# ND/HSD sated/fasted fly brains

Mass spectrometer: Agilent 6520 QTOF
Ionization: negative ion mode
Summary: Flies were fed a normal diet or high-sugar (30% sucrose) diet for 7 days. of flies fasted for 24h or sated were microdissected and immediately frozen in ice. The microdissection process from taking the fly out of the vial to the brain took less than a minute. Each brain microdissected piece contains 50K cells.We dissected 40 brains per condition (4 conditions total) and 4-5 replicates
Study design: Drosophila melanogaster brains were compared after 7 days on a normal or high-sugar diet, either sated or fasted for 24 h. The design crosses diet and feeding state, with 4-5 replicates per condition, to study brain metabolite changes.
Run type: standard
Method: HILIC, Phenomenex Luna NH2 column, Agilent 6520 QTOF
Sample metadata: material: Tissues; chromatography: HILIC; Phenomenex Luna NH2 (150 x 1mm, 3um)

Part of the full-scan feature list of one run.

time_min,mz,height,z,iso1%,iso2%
19.00,466.959,6.7e2,-,-,-
19.04,1041.048,1.2e3,-,-,-
19.04,956.974,1.1e3,-,-,-
19.04,318.906,9.1e2,-,-,-
19.04,192.914,6.5e2,-,-,-
19.04,134.988,6.4e2,-,-,-
19.04,115.086,6.1e2,-,-,-
19.04,416.284,5.9e2,-,-,-
19.05,257.941,1.2e3,-,-,-
19.05,150.949,9.6e2,-,-,-
19.05,137.150,8.8e2,-,-,-
19.05,133.133,8.1e2,-,-,-
19.07,279.055,1.0e3,-,-,-
19.07,136.040,8.7e2,-,-,-
19.07,691.985,7.8e2,-,-,-
19.07,141.031,6.8e2,-,-,-
19.10,272.899,7.9e2,-,-,-
19.10,173.087,6.8e2,-,-,-
19.10,380.924,6.3e2,-,-,-
19.10,395.973,6.1e2,-,-,-
19.10,311.917,5.9e2,-,-,-
19.12,77.051,6.2e2,-,-,-
19.12,270.895,6.2e2,-,-,-
19.12,483.926,6.1e2,-,-,-
19.14,319.990,1.1e3,-,-,-
19.14,470.932,7.8e2,-,-,-
19.15,463.105,1.3e3,-,-,-
19.15,348.955,9.1e2,-,-,-
19.15,316.982,8.6e2,-,-,-
19.15,312.919,8.4e2,-,-,-
19.15,538.968,7.0e2,-,-,-
19.15,496.931,6.9e2,-,-,-
19.17,464.935,1.3e3,-,-,-
19.17,405.947,1.3e3,-,-,-
19.17,334.956,1.2e3,-,-,-
19.17,397.873,1.2e3,-,-,-
19.17,437.065,1.1e3,-,-,-
19.17,406.949,9.4e2,-,-,-
19.17,463.955,9.2e2,-,-,-
19.17,412.836,8.3e2,-,-,-
